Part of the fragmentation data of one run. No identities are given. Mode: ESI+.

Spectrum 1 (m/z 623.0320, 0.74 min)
289.9300:5 / 290.9174:4 / 291.9272:4 / 331.9437:9 / 351.9490:6 / 393.9635:13 / 413.9685:7 / 415.9655:11 / 455.9822:15 / 457.9777:4 / 475.9899:15 / 477.9850:30 / 540.0034:78 / 541.0053:10 / 558.0146:25 / 623.0322:100

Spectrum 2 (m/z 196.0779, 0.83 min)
77.0065:4 / 91.0256:19 / 93.0407:6 / 94.0130:23 / 95.0177:4 / 95.0299:5 / 103.0252:15 / 105.0176:7 / 105.0412:14 / 106.0379:6 / 107.0224:12 / 108.0292:11 / 109.0370:55 / 118.0152:15 / 118.0389:42 / 119.0455:20 / 120.0302:4 / 121.0402:41 / 123.0539:5 / 133.0402:33 / 134.0366:9 / 135.0438:18 / 136.0467:4 / 137.0349:100 / 138.0414:4 / 150.0680:74 / 151.0550:5 / 161.0399:8

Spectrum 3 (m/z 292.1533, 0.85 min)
85.0461:6 / 95.0581:3 / 99.0640:4 / 111.0160:3 / 136.9989:100 / 138.0031:7 / 194.0630:26 / 208.0797:21 / 209.0842:2 / 292.1532:52

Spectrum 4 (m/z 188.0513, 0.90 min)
68.0181:3 / 84.9282:2 / 91.0246:20 / 114.0295:7 / 115.0269:41 / 116.0339:8 / 117.0311:21 / 118.0389:100 / 119.0425:5 / 127.0279:2 / 130.0404:8 / 142.0418:29 / 143.0492:62 / 144.0566:24 / 146.0372:35 / 147.0384:4 / 155.0395:5 / 158.0389:4 / 170.0381:8

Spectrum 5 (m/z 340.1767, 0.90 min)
72.0494:2 / 88.0095:9 / 116.0442:30 / 136.9993:100 / 138.0030:8 / 155.0950:33 / 156.0976:3 / 172.1239:21 / 173.1273:3 / 187.1247:21 / 204.1526:9 / 208.0790:33 / 209.0818:4 / 308.1493:9 / 340.1763:25

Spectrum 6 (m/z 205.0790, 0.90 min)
91.0251:6 / 115.0276:18 / 116.0289:2 / 117.0327:10 / 118.0389:100 / 119.0419:6 / 130.0401:17 / 131.0459:3 / 132.0562:30 / 133.0592:3 / 142.0415:25 / 143.0492:43 / 144.0570:45 / 145.0602:4 / 146.0368:99 / 147.0400:9 / 155.0392:3 / 159.0694:17 / 160.0546:2 / 170.0390:20 / 171.0434:2 / 188.0509:16 / 189.0542:2

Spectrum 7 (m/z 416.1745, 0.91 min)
112.0875:4 / 136.0142:7 / 136.9990:4 / 148.0171:5 / 155.0958:9 / 172.1228:4 / 173.1101:4 / 188.0504:7 / 194.0625:5 / 210.0545:3 / 243.0128:17 / 244.0128:4 / 270.0262:22 / 271.0104:100 / 272.0129:15 / 273.0127:4 / 300.0685:4 / 327.0830:5 / 328.0705:99 / 329.0740:17 / 330.0781:4 / 342.0904:9 / 345.0956:5 / 386.1308:4 / 398.1647:6 / 399.1464:20 / 414.1594:7 / 416.1755:73

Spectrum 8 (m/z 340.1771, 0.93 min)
72.0487:4 / 88.0092:8 / 116.0439:28 / 117.0476:2 / 120.0558:3 / 136.9994:100 / 138.0035:6 / 140.0434:2 / 155.0956:31 / 156.0983:3 / 172.1232:20 / 187.1255:13 / 204.1524:6 / 208.0786:30 / 209.0820:6 / 308.1484:5 / 340.1772:21

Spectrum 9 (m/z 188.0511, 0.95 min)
84.9288:2 / 91.0252:19 / 115.0275:35 / 116.0274:5 / 117.0318:19 / 118.0388:100 / 119.0432:6 / 127.0282:3 / 132.0567:2 / 142.0412:25 / 143.0492:66 / 144.0562:26 / 145.0412:2 / 146.0373:30 / 147.0406:4 / 155.0379:5 / 170.0394:8

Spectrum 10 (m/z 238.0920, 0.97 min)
91.0261:5 / 103.0268:16 / 104.0323:4 / 105.0425:35 / 115.0272:11 / 117.0313:18 / 120.0546:79 / 121.0596:5 / 128.0252:12 / 130.0403:26 / 130.9748:4 / 131.0250:5 / 131.0430:4 / 132.0560:100 / 133.0623:5 / 135.0546:10 / 137.0017:17 / 146.0361:10 / 166.0639:17 / 167.8947:4 / 178.0522:6 / 192.0818:26 / 193.0852:11 / 196.0868:5

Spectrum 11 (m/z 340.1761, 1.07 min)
88.0113:8 / 128.0115:6 / 136.9996:100 / 138.0014:13 / 156.9563:5 / 194.0623:92 / 195.0661:10 / 204.1547:6 / 210.0813:13 / 340.1736:6

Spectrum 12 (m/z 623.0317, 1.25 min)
269.9239:5 / 287.9361:4 / 289.9309:5 / 291.9246:5 / 329.9478:4 / 331.9441:10 / 351.9523:8 / 393.9630:21 / 413.9712:10 / 415.9675:11 / 455.9819:19 / 457.9758:5 / 475.9891:17 / 477.9858:33 / 478.9869:5 / 540.0032:85 / 541.0071:8 / 558.0151:29 / 623.0314:100

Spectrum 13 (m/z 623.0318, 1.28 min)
269.9223:4 / 289.9295:6 / 291.9278:4 / 331.9441:9 / 351.9498:7 / 353.9459:4 / 373.9571:4 / 393.9641:22 / 413.9717:12 / 415.9658:13 / 455.9839:18 / 457.9789:6 / 475.9895:19 / 477.9856:35 / 540.0040:82 / 541.0048:7 / 558.0133:25 / 559.0189:4 / 623.0315:100

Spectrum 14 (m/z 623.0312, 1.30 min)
289.9316:5 / 290.9166:4 / 331.9439:11 / 351.9496:8 / 353.9460:4 / 373.9565:4 / 393.9630:21 / 413.9696:12 / 415.9669:14 / 455.9815:16 / 457.9802:5 / 475.9897:18 / 477.9848:37 / 478.9837:4 / 540.0042:93 / 541.0066:10 / 558.0150:32 / 623.0327:100

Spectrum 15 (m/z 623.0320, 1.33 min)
287.9357:5 / 329.9467:5 / 331.9438:9 / 351.9489:6 / 393.9630:21 / 395.9570:4 / 413.9708:10 / 415.9658:10 / 455.9821:15 / 457.9794:4 / 475.9887:18 / 477.9856:31 / 540.0039:77 / 541.0049:9 / 558.0159:24 / 623.0313:100

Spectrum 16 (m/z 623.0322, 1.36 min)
289.9316:5 / 331.9438:11 / 351.9492:5 / 353.9444:4 / 393.9644:15 / 413.9691:10 / 415.9660:11 / 455.9801:16 / 457.9773:5 / 475.9902:17 / 477.9847:28 / 540.0035:81 / 541.0051:10 / 558.0156:25 / 623.0317:100

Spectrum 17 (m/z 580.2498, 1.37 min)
137.0041:4 / 194.0616:100 / 195.0671:18 / 208.0806:7 / 250.9155:2 / 263.1288:2 / 282.1743:3 / 303.1300:4 / 333.1355:3 / 365.1651:4 / 390.1997:3 / 418.1948:4 / 526.2153:3 / 544.2272:22 / 545.2341:9 / 546.2334:3 / 580.2504:22

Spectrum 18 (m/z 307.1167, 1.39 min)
130.0403:25 / 132.0192:6 / 133.0287:4 / 146.0360:12 / 150.0316:4 / 152.0211:3 / 157.0540:22 / 158.0394:18 / 160.0538:3 / 174.0305:3 / 184.0220:3 / 185.0520:17 / 186.0370:6 / 187.0697:9 / 194.0634:3 / 203.0633:18 / 204.0622:3 / 213.0863:13 / 231.0568:8 / 232.0681:16 / 233.0659:4 / 245.1126:100 / 246.1152:15 / 247.1198:4 / 259.0961:8 / 290.1105:12 / 307.1180:9

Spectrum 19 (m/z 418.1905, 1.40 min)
84.0488:5 / 112.0838:5 / 136.9995:71 / 138.0050:4 / 194.0622:100 / 195.0670:13 / 208.0772:16 / 211.0901:4 / 265.1371:5 / 271.0551:9 / 282.1700:18 / 283.1730:5 / 345.0990:11 / 349.0918:8 / 401.1701:4 / 402.1505:4 / 416.1744:13 / 418.1920:30

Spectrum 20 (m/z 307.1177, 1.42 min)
100.0122:5 / 119.0602:4 / 130.0409:19 / 132.0199:7 / 146.0368:17 / 157.0530:18 / 158.0386:21 / 159.0421:3 / 160.0522:7 / 169.0565:4 / 171.0673:5 / 174.0349:4 / 175.0651:4 / 176.0498:5 / 184.0545:5 / 185.0508:11 / 186.0383:3 / 187.0671:5 / 203.0615:7 / 213.0835:20 / 229.0829:6 / 231.0603:9 / 232.0665:11 / 245.1126:100 / 246.1167:11 / 259.0921:16 / 290.1123:18 / 307.1136:5

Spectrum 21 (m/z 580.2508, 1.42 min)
136.9986:12 / 194.0627:100 / 195.0640:5 / 208.0775:9 / 265.1435:2 / 303.1234:8 / 365.1631:5 / 372.1808:3 / 390.1914:3 / 418.1964:4 / 526.2180:4 / 544.2275:35 / 545.2335:5 / 562.2467:4 / 563.2351:2 / 580.2473:27

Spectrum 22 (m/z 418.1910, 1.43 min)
112.0851:2 / 136.9992:53 / 138.0035:6 / 194.0620:100 / 195.0653:16 / 208.0788:10 / 211.0909:3 / 265.1409:5 / 266.1421:3 / 282.1670:16 / 331.0794:3 / 349.0895:3 / 388.1807:3 / 418.1909:27

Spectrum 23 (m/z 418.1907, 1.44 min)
136.9992:46 / 138.0030:4 / 194.0619:100 / 195.0656:10 / 208.0793:11 / 265.1402:9 / 282.1678:16 / 283.1716:3 / 418.1906:31

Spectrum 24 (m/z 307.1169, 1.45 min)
122.0717:5 / 130.0403:28 / 132.0197:6 / 133.0273:9 / 144.0559:7 / 146.0382:24 / 147.0482:6 / 157.0563:13 / 158.0384:26 / 159.0410:8 / 167.0380:5 / 183.0716:5 / 184.0207:5 / 185.0546:8 / 186.0275:4 / 187.0675:6 / 190.9392:5 / 191.0723:5 / 203.0641:20 / 213.0842:22 / 231.0608:5 / 232.0665:14 / 245.1135:100 / 246.1157:18 / 259.0932:18 / 260.1051:6 / 290.1140:25 / 307.1161:9

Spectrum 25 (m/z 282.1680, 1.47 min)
72.0472:5 / 84.0512:4 / 112.0866:3 / 136.9992:100 / 138.0090:3 / 146.1444:3 / 194.0616:37 / 195.0673:5 / 208.0796:11 / 225.1046:3 / 265.1391:17 / 282.1666:12

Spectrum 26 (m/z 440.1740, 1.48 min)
158.9828:5 / 168.1260:11 / 304.1513:100 / 305.1541:20 / 440.1744:70

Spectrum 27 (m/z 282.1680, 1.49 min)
72.0498:4 / 112.0852:10 / 129.1141:3 / 136.9990:100 / 138.0049:4 / 146.1422:2 / 194.0621:39 / 195.0648:3 / 208.0782:17 / 209.0801:2 / 265.1405:20 / 266.1553:3 / 282.1678:11

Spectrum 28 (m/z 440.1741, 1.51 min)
158.9830:7 / 168.1268:12 / 194.0618:2 / 304.1508:100 / 305.1544:17 / 440.1736:58

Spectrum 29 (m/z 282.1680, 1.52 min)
72.0482:7 / 112.0856:10 / 129.1152:3 / 136.9988:100 / 138.0019:9 / 194.0618:38 / 195.0659:4 / 208.0785:13 / 265.1411:10 / 282.1673:5

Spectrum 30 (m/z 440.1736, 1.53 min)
158.9839:5 / 168.1268:11 / 304.1514:100 / 305.1539:16 / 325.9398:2 / 440.1726:54

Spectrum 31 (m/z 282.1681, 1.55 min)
72.0477:4 / 112.0846:9 / 129.1127:2 / 136.9993:100 / 138.0034:12 / 194.0621:35 / 195.0641:2 / 208.0789:24 / 265.1401:12 / 266.1396:2 / 282.1710:5

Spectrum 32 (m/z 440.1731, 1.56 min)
158.9832:8 / 168.1266:10 / 304.1516:100 / 305.1548:18 / 440.1721:76

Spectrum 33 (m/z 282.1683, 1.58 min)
72.0498:3 / 112.0847:10 / 129.1140:2 / 136.9994:100 / 138.0042:6 / 146.1412:3 / 194.0623:38 / 195.0637:5 / 208.0784:19 / 265.1401:15 / 266.1395:2 / 282.1694:7

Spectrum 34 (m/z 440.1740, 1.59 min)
158.9828:7 / 168.1278:17 / 304.1504:100 / 305.1555:25 / 440.1740:74

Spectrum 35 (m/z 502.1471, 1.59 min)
174.9484:5 / 192.9607:5 / 210.9724:4 / 310.9757:8 / 318.1026:3 / 320.1176:45 / 321.1188:7 / 328.9872:10 / 338.1289:9 / 346.0963:7 / 364.1086:3 / 366.1238:4 / 382.1209:4 / 456.1386:100 / 457.1415:21 / 458.1438:4 / 474.1524:3 / 502.1454:8

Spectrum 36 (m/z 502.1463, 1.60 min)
174.9498:6 / 192.9613:4 / 210.9732:5 / 228.9870:3 / 310.9732:5 / 320.1166:54 / 321.1187:9 / 328.9886:9 / 336.1120:3 / 338.1299:11 / 339.1302:2 / 346.0967:7 / 364.1073:3 / 366.1286:3 / 456.1387:100 / 457.1419:19 / 458.1455:3 / 474.1545:4 / 502.1475:10

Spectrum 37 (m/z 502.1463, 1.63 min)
174.9507:7 / 192.9617:7 / 210.9733:5 / 228.9853:7 / 307.0856:2 / 310.9760:9 / 320.1177:56 / 321.1227:6 / 322.1257:3 / 328.9852:8 / 329.9899:2 / 336.1122:2 / 338.1278:16 / 339.1312:2 / 346.0996:6 / 364.1074:5 / 366.1208:2 / 456.1392:100 / 457.1440:30 / 458.1442:6 / 474.1485:8 / 502.1419:11

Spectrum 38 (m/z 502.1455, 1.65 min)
174.9506:3 / 192.9624:5 / 194.0620:3 / 210.9731:4 / 292.1214:4 / 310.9736:9 / 318.0992:3 / 320.1168:52 / 321.1204:8 / 328.9859:7 / 338.1284:9 / 346.0968:6 / 364.1115:3 / 366.1244:3 / 382.1220:3 / 428.1470:2 / 456.1385:100 / 457.1431:29 / 458.1414:8 / 474.1497:5 / 502.1462:10

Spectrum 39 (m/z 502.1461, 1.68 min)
174.9503:9 / 192.9626:10 / 194.0634:3 / 210.9735:6 / 228.9845:3 / 292.1222:2 / 310.9789:4 / 320.1169:63 / 321.1181:7 / 328.9858:8 / 329.9922:2 / 336.1150:3 / 338.1292:12 / 339.1316:3 / 346.1008:6 / 356.1506:2 / 364.1131:3 / 366.1263:5 / 382.1261:3 / 456.1393:100 / 457.1404:23 / 458.1530:4 / 460.1276:3 / 474.1513:4 / 502.1469:14

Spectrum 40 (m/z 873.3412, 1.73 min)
194.0623:6 / 418.1903:100 / 419.1923:25 / 420.1966:4 / 440.1756:6 / 456.1409:8 / 592.1603:27 / 593.1627:11 / 873.3433:10

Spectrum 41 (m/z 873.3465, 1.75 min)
194.0620:5 / 282.1674:4 / 418.1905:100 / 419.1932:27 / 420.2054:3 / 440.1690:4 / 456.1369:3 / 592.1604:24 / 593.1561:7 / 873.3365:6

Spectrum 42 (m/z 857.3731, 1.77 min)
304.1511:7 / 418.1877:10 / 419.1968:2 / 440.1736:100 / 441.1754:23 / 442.1751:6

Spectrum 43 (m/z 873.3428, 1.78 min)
194.0630:6 / 418.1911:100 / 419.1947:23 / 420.1945:4 / 440.1768:8 / 456.1366:6 / 462.1600:2 / 592.1602:17 / 593.1655:11 / 873.3419:8

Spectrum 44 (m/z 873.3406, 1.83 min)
194.0609:8 / 418.1903:100 / 419.1888:19 / 420.1964:8 / 440.1718:6 / 456.1440:5 / 592.1581:17 / 593.1566:4 / 594.1556:4

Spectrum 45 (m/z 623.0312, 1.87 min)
289.9310:6 / 331.9424:10 / 351.9502:7 / 393.9634:16 / 413.9706:11 / 415.9665:9 / 455.9811:13 / 457.9768:5 / 475.9887:16 / 477.9854:28 / 540.0040:82 / 541.0061:11 / 558.0142:28 / 623.0317:100

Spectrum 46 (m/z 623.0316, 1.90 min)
125.9658:5 / 289.9317:5 / 331.9451:11 / 333.9411:4 / 351.9514:9 / 393.9633:21 / 413.9719:14 / 415.9664:13 / 455.9826:19 / 457.9800:5 / 475.9904:17 / 477.9854:33 / 478.9890:4 / 540.0051:87 / 541.0050:9 / 558.0166:31 / 623.0325:100

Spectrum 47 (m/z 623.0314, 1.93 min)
269.9241:4 / 289.9308:7 / 291.9265:4 / 331.9426:9 / 351.9517:9 / 353.9450:5 / 393.9631:18 / 395.9646:4 / 413.9705:12 / 415.9668:10 / 455.9827:17 / 457.9787:7 / 475.9896:21 / 477.9852:34 / 478.9760:4 / 540.0040:92 / 541.0078:10 / 558.0153:27 / 623.0319:100

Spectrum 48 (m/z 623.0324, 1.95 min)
125.9660:4 / 269.9234:4 / 289.9298:7 / 290.9135:4 / 329.9488:4 / 331.9451:9 / 351.9491:7 / 353.9449:5 / 393.9640:21 / 413.9696:12 / 415.9653:11 / 455.9817:17 / 457.9784:5 / 475.9869:23 / 477.9845:35 / 478.9809:4 / 540.0032:91 / 541.0026:8 / 558.0143:29 / 623.0320:100

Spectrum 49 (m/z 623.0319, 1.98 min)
269.9238:4 / 289.9312:5 / 291.9257:5 / 331.9441:9 / 351.9512:7 / 393.9624:21 / 413.9702:10 / 415.9647:12 / 455.9819:16 / 457.9805:5 / 475.9897:21 / 477.9852:35 / 540.0034:90 / 541.0076:9 / 558.0156:29 / 623.0317:100

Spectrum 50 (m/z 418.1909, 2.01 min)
136.9993:51 / 138.0020:4 / 194.0621:100 / 195.0656:11 / 208.0789:10 / 209.0813:2 / 265.1407:7 / 282.1681:14 / 283.1707:3 / 418.1900:23

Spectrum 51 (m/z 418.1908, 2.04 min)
136.9993:56 / 138.0026:6 / 194.0622:100 / 195.0655:11 / 208.0790:11 / 265.1408:8 / 282.1680:15 / 283.1711:2 / 418.1907:28

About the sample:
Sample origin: Ramaria cystidiophora var. citronella
Mass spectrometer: impact HD
Sample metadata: material: mushroom fruiting body tissue; setting: wild collected, mushroom festival, rural; extract: methanol
Project: Mount Pisgah Mushrooms 2019 Samples
Keywords: Mushrooms, Mount Pisgah
MassIVE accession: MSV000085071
